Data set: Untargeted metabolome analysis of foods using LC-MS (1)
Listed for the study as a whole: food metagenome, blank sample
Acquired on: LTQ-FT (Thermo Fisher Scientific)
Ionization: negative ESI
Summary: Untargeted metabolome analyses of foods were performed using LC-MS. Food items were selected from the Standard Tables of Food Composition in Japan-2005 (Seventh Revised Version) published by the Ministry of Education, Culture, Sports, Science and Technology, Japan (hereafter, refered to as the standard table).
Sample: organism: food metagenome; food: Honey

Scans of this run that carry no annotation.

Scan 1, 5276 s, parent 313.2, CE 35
183.0 [68] 184.0 [27] 185.1 [104] 186.1 [25] 197.2 [269] 199.2 [251] 211.2 [74] 213.2 [33] 219.2 [35] 235.2 [78] 239.4 [48] 241.0 [105] 249.3 [80] 251.3 [405] 253.2 [268] 267.3 [209] 268.3 [454] 269.3 [601] 283.3 [24] 285.2 [46] 295.3 [1000] 297.2 [35]

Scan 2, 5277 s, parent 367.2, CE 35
279.4 [95] 295.4 [51] 305.2 [1000] 323.3 [398]

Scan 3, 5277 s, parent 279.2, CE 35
97.0 [24] 128.8 [37] 207.2 [25] 211.2 [52] 223.1 [29] 235.2 [58] 236.9 [73] 243.1 [72] 251.5 [24] 259.0 [42] 261.3 [1000] 279.2 [22]

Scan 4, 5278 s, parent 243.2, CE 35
89.1 [29] 92.9 [150] 109.9 [34] 122.9 [30] 129.8 [69] 144.9 [58] 155.0 [44] 159.2 [39] 169.0 [27] 171.2 [36] 183.0 [167] 185.1 [34] 197.3 [633] 199.0 [376] 200.0 [276] 208.9 [204] 211.0 [28] 213.1 [145] 216.0 [64] 225.0 [1000] 225.9 [213] 227.1 [422]

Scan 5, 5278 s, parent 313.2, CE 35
151.2 [25] 183.2 [54] 184.0 [40] 185.0 [83] 197.1 [571] 199.2 [223] 211.3 [38] 213.2 [30] 249.3 [76] 251.3 [354] 252.3 [28] 253.3 [367] 255.4 [24] 267.3 [203] 268.2 [371] 269.3 [481] 283.4 [31] 285.3 [55] 293.2 [44] 294.1 [32] 295.3 [1000] 313.4 [49]

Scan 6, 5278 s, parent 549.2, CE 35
202.2 [47] 204.8 [66] 263.0 [117] 305.5 [27] 323.2 [27] 340.9 [44] 415.1 [26] 417.1 [56] 441.2 [38] 457.3 [32] 464.0 [65] 477.3 [141] 480.6 [83] 483.2 [27] 489.5 [28] 503.3 [1000] 505.3 [247] 513.2 [50] 514.4 [33] 530.2 [63] 531.2 [260] 535.5 [39]

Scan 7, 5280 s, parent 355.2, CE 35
267.3 [93] 283.4 [70] 293.3 [1000] 311.2 [379] 337.3 [27]

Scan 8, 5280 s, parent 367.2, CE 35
277.1 [33] 279.3 [83] 295.4 [46] 305.3 [1000] 323.2 [388]

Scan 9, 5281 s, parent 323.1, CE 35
101.0 [34] 113.0 [51] 143.0 [55] 161.0 [175] 179.0 [45] 203.1 [32] 221.1 [56] 233.0 [138] 279.2 [1000] 305.2 [114]

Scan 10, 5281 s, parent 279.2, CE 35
93.0 [34] 96.1 [21] 97.0 [28] 158.9 [30] 169.0 [21] 205.3 [33] 207.1 [21] 211.4 [59] 215.2 [41] 219.2 [45] 220.6 [21] 223.1 [54] 225.1 [26] 235.2 [126] 242.8 [86] 246.1 [56] 251.2 [123] 259.3 [53] 261.3 [1000] 262.0 [40] 262.9 [54]

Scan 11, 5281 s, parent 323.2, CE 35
100.9 [64] 113.0 [83] 143.0 [43] 161.0 [226] 179.0 [30] 203.1 [37] 221.0 [42] 233.1 [179] 235.1 [22] 279.3 [1000] 305.1 [124]

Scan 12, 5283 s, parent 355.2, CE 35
267.3 [106] 283.4 [75] 293.2 [1000] 311.2 [411] 337.3 [31]

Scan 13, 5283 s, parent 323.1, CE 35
100.9 [107] 113.0 [80] 143.0 [97] 161.0 [266] 179.1 [36] 203.1 [79] 221.1 [45] 233.0 [241] 235.1 [33] 275.0 [51] 279.3 [1000] 305.2 [130]

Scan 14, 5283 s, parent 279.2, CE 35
113.2 [35] 137.0 [30] 139.2 [83] 165.0 [25] 172.0 [38] 179.1 [24] 185.2 [39] 190.1 [23] 207.3 [36] 211.2 [53] 214.8 [39] 218.6 [43] 221.1 [63] 224.9 [45] 231.1 [38] 235.3 [110] 237.0 [40] 251.2 [190] 261.2 [1000] 262.3 [26] 263.0 [54] 279.2 [119]

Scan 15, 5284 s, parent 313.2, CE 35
183.1 [69] 184.1 [34] 185.0 [88] 197.2 [472] 199.1 [208] 211.1 [52] 213.0 [91] 249.4 [63] 251.3 [363] 253.3 [301] 255.2 [43] 267.2 [261] 268.3 [303] 269.2 [404] 277.2 [40] 286.6 [27] 293.5 [34] 295.3 [1000] 297.1 [73] 299.3 [22] 313.2 [46]

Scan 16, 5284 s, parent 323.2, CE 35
100.8 [65] 113.0 [85] 125.1 [24] 130.8 [26] 143.0 [88] 160.9 [268] 178.9 [81] 203.0 [29] 221.0 [54] 233.1 [253] 251.1 [22] 279.2 [1000] 305.2 [239]

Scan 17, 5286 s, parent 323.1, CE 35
101.0 [101] 113.0 [137] 119.0 [37] 125.1 [52] 130.9 [35] 142.9 [143] 161.0 [492] 179.0 [37] 203.0 [58] 221.0 [54] 233.1 [419] 235.2 [39] 265.2 [22] 275.2 [41] 279.3 [1000] 292.9 [44] 305.1 [229]

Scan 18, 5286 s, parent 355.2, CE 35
267.2 [75] 283.3 [65] 293.3 [1000] 311.2 [403] 337.3 [43]

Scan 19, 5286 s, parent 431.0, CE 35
158.9 [97] 168.9 [1000] 218.9 [101] 231.1 [200] 233.1 [105] 273.0 [102] 281.0 [746] 325.0 [127] 339.4 [141] 340.4 [93] 341.1 [218] 342.2 [145] 369.4 [137] 373.3 [234] 384.2 [200] 385.1 [211] 386.6 [154] 387.6 [151] 395.3 [205] 412.6 [915] 413.5 [760] 414.4 [68]

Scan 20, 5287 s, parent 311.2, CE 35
183.0 [294] 184.1 [69] 197.1 [34] 198.1 [22] 243.2 [20] 249.3 [86] 267.3 [1000] 293.2 [126] 311.3 [64]

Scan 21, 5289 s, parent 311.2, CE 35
183.1 [478] 184.1 [90] 197.0 [36] 198.1 [35] 243.2 [38] 249.3 [181] 267.2 [1000] 293.2 [198] 311.2 [83]

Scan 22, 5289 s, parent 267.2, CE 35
133.2 [31] 183.1 [55] 185.2 [38] 197.0 [35] 209.3 [23] 221.1 [63] 223.2 [148] 223.9 [26] 225.1 [46] 239.3 [47] 249.2 [1000]

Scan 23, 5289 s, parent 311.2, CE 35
170.1 [33] 183.1 [578] 184.0 [47] 197.1 [63] 198.1 [22] 226.1 [22] 239.2 [20] 243.2 [31] 247.3 [28] 249.3 [187] 267.3 [1000] 293.2 [194] 311.2 [96]

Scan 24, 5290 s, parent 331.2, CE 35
197.2 [25] 227.1 [25] 235.0 [31] 251.1 [84] 259.2 [51] 269.3 [102] 285.0 [56] 287.1 [29] 295.3 [151] 298.1 [54] 313.3 [1000] 314.1 [82] 315.2 [42]

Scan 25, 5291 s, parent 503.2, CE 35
161.1 [159] 178.9 [310] 201.0 [73] 221.1 [307] 258.0 [80] 259.1 [73] 262.9 [120] 281.0 [88] 323.2 [1000] 341.1 [132] 390.8 [66] 393.1 [81] 413.2 [98] 417.2 [86] 424.8 [139] 431.6 [68] 441.4 [107] 443.2 [161] 456.9 [519] 457.7 [83] 459.6 [249] 485.1 [417]

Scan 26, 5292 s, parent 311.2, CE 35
170.1 [39] 183.0 [980] 184.0 [187] 197.0 [139] 198.0 [60] 239.6 [25] 243.3 [49] 247.3 [45] 249.2 [251] 265.2 [25] 267.3 [1000] 293.2 [399] 311.2 [210]

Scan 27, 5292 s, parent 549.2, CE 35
252.3 [48] 259.3 [24] 323.0 [32] 327.4 [60] 361.0 [30] 369.0 [86] 371.8 [84] 443.2 [147] 473.3 [28] 481.2 [28] 487.2 [26] 496.7 [69] 503.2 [1000] 503.9 [46] 504.9 [26] 505.5 [39] 506.6 [148] 511.3 [77] 513.4 [38] 529.5 [90] 531.2 [210] 533.3 [54]

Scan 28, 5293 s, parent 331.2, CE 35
169.1 [22] 251.3 [93] 253.2 [65] 269.1 [52] 271.1 [66] 273.3 [32] 285.3 [65] 287.3 [96] 295.0 [90] 297.4 [38] 298.2 [119] 304.3 [27] 313.2 [1000]

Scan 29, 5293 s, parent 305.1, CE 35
113.0 [143] 119.0 [92] 124.1 [139] 125.1 [260] 127.0 [263] 137.2 [116] 139.0 [87] 143.0 [488] 153.0 [120] 161.0 [462] 179.0 [97] 215.2 [263] 217.1 [98] 220.9 [100] 227.1 [154] 245.2 [171] 248.0 [95] 259.1 [324] 261.3 [1000] 262.5 [101] 286.9 [792] 287.5 [331]

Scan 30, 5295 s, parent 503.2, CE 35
161.0 [1000] 171.0 [99] 179.0 [870] 221.1 [920] 262.9 [559] 281.0 [195] 323.1 [577] 341.0 [888] 396.4 [102] 401.7 [122] 420.4 [164] 445.2 [158] 449.3 [216] 459.1 [347] 460.6 [152] 465.7 [146] 476.4 [86] 483.1 [104] 484.7 [184] 485.3 [209] 486.2 [90] 494.5 [164]

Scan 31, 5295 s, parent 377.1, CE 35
112.9 [86] 143.0 [65] 161.0 [318] 179.0 [885] 203.8 [74] 219.2 [102] 221.1 [297] 250.9 [71] 253.2 [75] 255.3 [70] 262.9 [294] 285.3 [73] 296.8 [151] 297.4 [1000] 298.3 [70] 329.2 [112] 331.2 [113] 333.2 [320] 341.1 [722] 344.4 [264] 358.9 [677] 360.3 [133]

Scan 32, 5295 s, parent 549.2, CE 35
255.0 [34] 323.1 [28] 339.3 [28] 349.4 [47] 368.2 [65] 369.2 [50] 418.7 [44] 432.4 [53] 445.4 [42] 458.1 [38] 477.6 [51] 481.3 [106] 487.7 [46] 489.4 [34] 495.7 [36] 503.3 [1000] 503.9 [30] 505.5 [332] 506.3 [31] 511.7 [47] 531.3 [430] 549.3 [120]

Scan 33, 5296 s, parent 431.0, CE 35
157.1 [104] 169.0 [1000] 217.2 [179] 231.3 [214] 281.0 [937] 341.2 [109] 343.5 [243] 358.4 [176] 368.1 [237] 370.3 [121] 371.1 [114] 372.9 [250] 376.1 [215] 384.2 [468] 385.4 [346] 386.4 [157] 387.9 [124] 412.3 [635] 413.2 [714] 414.2 [270] 415.3 [356] 431.1 [114]

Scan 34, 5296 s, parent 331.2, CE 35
197.0 [28] 215.9 [21] 218.4 [24] 251.3 [178] 253.3 [68] 270.2 [21] 285.2 [126] 287.3 [104] 288.1 [28] 295.3 [43] 298.3 [121] 303.1 [111] 311.7 [49] 313.3 [1000] 314.5 [21] 316.3 [91]

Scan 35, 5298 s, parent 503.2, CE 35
160.9 [151] 179.1 [71] 221.1 [367] 262.7 [83] 263.3 [97] 281.0 [67] 323.2 [1000] 337.5 [53] 341.1 [583] 373.2 [89] 412.8 [52] 417.5 [54] 430.5 [61] 443.7 [56] 447.5 [62] 449.5 [54] 456.8 [99] 459.1 [91] 459.9 [58] 472.9 [86] 484.4 [231] 485.2 [173]

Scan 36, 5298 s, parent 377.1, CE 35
112.9 [184] 145.0 [45] 161.0 [479] 179.0 [1000] 197.2 [85] 221.2 [172] 245.1 [34] 250.9 [97] 262.8 [209] 281.2 [119] 297.4 [946] 303.1 [60] 305.0 [77] 308.0 [46] 315.0 [67] 331.1 [46] 332.2 [146] 333.3 [173] 341.1 [887] 349.4 [63] 358.6 [422] 359.4 [96]

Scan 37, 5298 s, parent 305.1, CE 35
97.0 [91] 100.8 [131] 113.0 [185] 125.0 [185] 127.0 [261] 143.0 [487] 161.2 [181] 167.2 [114] 172.9 [91] 197.0 [152] 215.1 [183] 231.1 [129] 243.2 [96] 245.2 [116] 257.2 [81] 259.1 [99] 261.2 [800] 269.2 [83] 275.1 [225] 277.3 [122] 286.3 [617] 287.2 [1000]

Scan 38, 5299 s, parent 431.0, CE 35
168.9 [412] 191.0 [92] 251.2 [153] 264.6 [80] 281.0 [773] 286.2 [137] 287.0 [76] 339.4 [150] 340.4 [104] 341.3 [303] 353.6 [89] 356.1 [122] 358.2 [100] 370.6 [106] 373.4 [238] 375.5 [77] 384.2 [164] 387.2 [279] 403.7 [174] 410.5 [76] 412.2 [246] 413.3 [1000]

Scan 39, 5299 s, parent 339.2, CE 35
170.1 [85] 183.0 [505] 184.0 [123] 197.0 [45] 198.1 [29] 211.2 [34] 225.0 [34] 239.0 [32] 271.3 [43] 293.2 [61] 295.2 [100] 303.3 [21] 321.3 [1000] 322.0 [32] 323.3 [272] 339.4 [28]

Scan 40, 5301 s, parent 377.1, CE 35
118.8 [59] 143.1 [39] 155.0 [38] 161.0 [361] 179.0 [573] 221.1 [84] 224.7 [38] 251.0 [40] 263.1 [114] 280.3 [40] 280.9 [66] 297.3 [1000] 305.2 [70] 331.0 [79] 340.6 [156] 341.3 [458] 342.3 [47] 344.6 [48] 347.3 [59] 358.2 [100] 359.2 [108] 360.0 [84]

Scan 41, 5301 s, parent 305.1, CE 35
97.0 [160] 100.8 [230] 113.0 [270] 115.0 [226] 125.0 [314] 137.2 [169] 140.8 [186] 143.0 [877] 160.9 [622] 179.2 [243] 185.1 [264] 190.9 [196] 197.1 [257] 215.1 [623] 232.9 [163] 243.0 [132] 259.0 [165] 261.3 [1000] 277.2 [223] 285.7 [160] 286.4 [176] 287.1 [438]

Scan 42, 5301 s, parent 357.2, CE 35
170.9 [21] 173.0 [32] 187.2 [20] 201.1 [31] 215.0 [22] 229.2 [36] 255.2 [24] 257.2 [33] 263.2 [44] 271.0 [27] 285.1 [41] 295.2 [32] 297.5 [36] 299.2 [67] 313.3 [22] 315.4 [50] 321.3 [28] 323.4 [98] 339.3 [1000] 341.2 [217]

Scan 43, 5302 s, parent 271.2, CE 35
92.9 [52] 154.8 [21] 167.0 [42] 197.0 [33] 199.0 [29] 209.2 [89] 211.3 [37] 225.3 [509] 227.2 [436] 235.3 [45] 251.3 [29] 253.3 [1000] 255.1 [69]

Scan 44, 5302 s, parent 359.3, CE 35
341.3 [1000] 342.2 [24] 343.4 [21]

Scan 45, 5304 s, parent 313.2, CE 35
183.1 [23] 185.0 [181] 197.2 [275] 199.1 [103] 213.2 [45] 215.1 [43] 241.1 [34] 245.0 [21] 249.2 [138] 251.3 [269] 253.3 [369] 267.2 [113] 268.7 [77] 269.4 [181] 277.4 [23] 285.2 [42] 294.0 [25] 295.2 [1000] 296.2 [28] 297.2 [106] 313.1 [25]

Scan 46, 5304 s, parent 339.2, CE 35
170.0 [41] 177.3 [26] 182.9 [675] 184.0 [64] 185.0 [35] 197.0 [42] 198.2 [48] 225.3 [23] 239.1 [31] 253.1 [24] 269.2 [33] 271.3 [37] 275.3 [99] 277.3 [29] 293.3 [60] 295.2 [44] 297.5 [53] 311.4 [35] 321.3 [1000] 322.0 [67] 323.3 [344] 339.3 [109]

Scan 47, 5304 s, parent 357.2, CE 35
185.0 [23] 201.1 [50] 215.2 [33] 229.1 [45] 243.2 [37] 257.3 [36] 269.3 [22] 273.2 [26] 285.2 [44] 295.3 [28] 297.3 [55] 299.2 [29] 311.2 [46] 313.1 [48] 321.2 [28] 323.3 [96] 339.3 [1000] 341.3 [177]

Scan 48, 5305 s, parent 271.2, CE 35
97.0 [27] 112.9 [63] 138.9 [21] 152.7 [48] 191.3 [22] 197.3 [38] 199.3 [61] 209.1 [33] 225.3 [358] 227.2 [373] 228.0 [31] 228.9 [51] 235.2 [104] 243.0 [24] 251.1 [28] 253.2 [1000] 255.2 [124] 270.8 [33]

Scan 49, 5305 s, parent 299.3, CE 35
167.4 [45] 185.0 [139] 199.3 [232] 209.0 [50] 215.0 [59] 225.1 [104] 227.1 [72] 237.1 [355] 239.3 [46] 253.1 [521] 254.1 [120] 255.3 [516] 256.2 [51] 263.3 [103] 265.5 [48] 279.1 [102] 280.4 [49] 281.2 [1000] 282.0 [59] 283.2 [159] 284.2 [77] 299.4 [45]

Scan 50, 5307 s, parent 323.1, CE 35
100.9 [218] 111.0 [35] 112.9 [232] 118.9 [46] 124.8 [74] 131.0 [46] 142.9 [312] 154.9 [64] 160.9 [1000] 167.1 [35] 179.0 [126] 197.0 [55] 203.0 [89] 221.1 [178] 233.1 [828] 235.2 [77] 251.0 [72] 255.1 [74] 263.2 [73] 275.0 [98] 279.4 [127] 305.1 [618]

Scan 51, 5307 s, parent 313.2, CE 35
185.1 [133] 197.3 [159] 199.2 [105] 213.0 [54] 225.2 [40] 233.2 [22] 235.2 [45] 241.3 [70] 249.3 [33] 251.4 [425] 253.3 [352] 255.2 [39] 265.1 [40] 267.2 [77] 269.3 [362] 270.6 [23] 277.4 [55] 285.1 [59] 295.3 [1000] 297.4 [60] 299.4 [31] 313.3 [38]

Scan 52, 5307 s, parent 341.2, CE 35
113.0 [60] 161.1 [51] 178.9 [232] 183.2 [32] 184.0 [62] 185.1 [54] 213.3 [28] 221.4 [76] 239.0 [26] 257.3 [56] 265.3 [486] 270.1 [39] 277.2 [25] 279.2 [35] 280.2 [63] 281.0 [32] 295.1 [96] 297.4 [200] 309.3 [24] 313.2 [34] 323.3 [1000] 325.3 [190]

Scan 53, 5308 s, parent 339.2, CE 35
159.0 [30] 170.0 [37] 177.0 [32] 183.0 [699] 184.1 [124] 197.1 [91] 212.0 [22] 225.1 [32] 239.2 [22] 243.8 [24] 245.5 [24] 253.4 [24] 281.2 [43] 293.1 [48] 295.1 [48] 311.3 [28] 321.2 [1000] 322.2 [28] 323.4 [390] 339.5 [29]

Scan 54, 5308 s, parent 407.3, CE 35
311.1 [22] 343.3 [23] 389.3 [1000]

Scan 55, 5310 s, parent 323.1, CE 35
101.0 [145] 112.8 [213] 118.9 [31] 125.0 [74] 131.0 [49] 143.0 [203] 155.1 [21] 161.0 [1000] 167.0 [47] 179.1 [118] 203.1 [119] 215.1 [37] 221.1 [237] 233.1 [722] 235.1 [63] 251.0 [22] 275.0 [48] 277.1 [33] 279.2 [153] 293.0 [30] 305.1 [488]

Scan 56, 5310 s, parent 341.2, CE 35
101.0 [49] 113.0 [105] 130.9 [46] 142.8 [92] 161.0 [67] 179.0 [364] 184.0 [52] 185.0 [63] 198.9 [43] 221.2 [79] 226.2 [41] 255.2 [57] 265.2 [694] 279.3 [50] 283.2 [57] 295.3 [50] 296.6 [124] 297.3 [290] 311.3 [41] 322.2 [106] 323.2 [1000] 325.2 [220]

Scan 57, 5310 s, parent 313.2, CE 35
129.0 [30] 133.1 [27] 145.1 [30] 183.1 [33] 183.9 [54] 185.0 [97] 197.2 [197] 199.1 [70] 201.0 [48] 213.1 [100] 233.2 [53] 239.4 [40] 249.2 [61] 251.3 [485] 253.2 [229] 259.2 [34] 267.3 [180] 269.4 [106] 285.3 [32] 293.1 [53] 295.2 [1000] 297.2 [66]

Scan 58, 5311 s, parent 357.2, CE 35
186.9 [24] 201.0 [56] 213.2 [21] 215.1 [49] 241.2 [36] 243.1 [23] 245.1 [24] 257.1 [34] 263.3 [27] 271.3 [36] 285.3 [30] 297.4 [75] 299.3 [32] 310.9 [35] 313.3 [40] 315.3 [54] 321.0 [27] 323.2 [56] 329.3 [23] 339.3 [1000] 341.3 [178]

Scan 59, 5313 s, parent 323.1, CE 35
100.9 [247] 112.9 [389] 118.9 [49] 125.0 [65] 128.8 [56] 130.9 [90] 143.0 [277] 155.1 [51] 159.0 [49] 161.0 [1000] 167.0 [78] 179.0 [159] 196.9 [44] 203.0 [104] 215.1 [68] 221.1 [188] 233.1 [967] 235.1 [115] 263.2 [44] 275.1 [49] 279.1 [181] 305.2 [482]

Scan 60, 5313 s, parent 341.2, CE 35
112.9 [66] 118.9 [128] 143.0 [39] 161.1 [142] 179.0 [531] 183.1 [41] 184.0 [50] 221.2 [229] 251.1 [41] 255.2 [57] 257.3 [39] 265.2 [1000] 279.4 [79] 281.4 [62] 293.1 [47] 295.2 [70] 297.4 [322] 305.2 [43] 322.4 [90] 323.3 [992] 324.2 [50] 325.3 [356]

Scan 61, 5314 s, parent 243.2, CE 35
77.1 [37] 86.8 [29] 153.2 [46] 172.1 [35] 175.0 [74] 176.1 [96] 179.3 [162] 181.3 [90] 182.1 [41] 185.0 [103] 197.1 [771] 199.1 [332] 200.3 [71] 201.0 [30] 207.1 [23] 215.2 [108] 225.2 [1000] 225.9 [138] 227.1 [221]

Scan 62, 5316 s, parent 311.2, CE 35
169.9 [50] 183.0 [1000] 184.0 [223] 197.0 [84] 198.0 [45] 210.6 [32] 239.2 [31] 240.2 [23] 243.3 [27] 247.2 [35] 248.8 [39] 249.4 [257] 267.2 [185] 293.2 [505] 311.2 [189]

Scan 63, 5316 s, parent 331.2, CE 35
143.4 [30] 197.2 [35] 215.2 [27] 221.3 [22] 225.3 [22] 234.8 [23] 251.4 [206] 253.2 [24] 263.4 [33] 268.6 [28] 285.2 [73] 287.3 [258] 295.1 [27] 301.1 [44] 313.3 [1000] 315.3 [51]
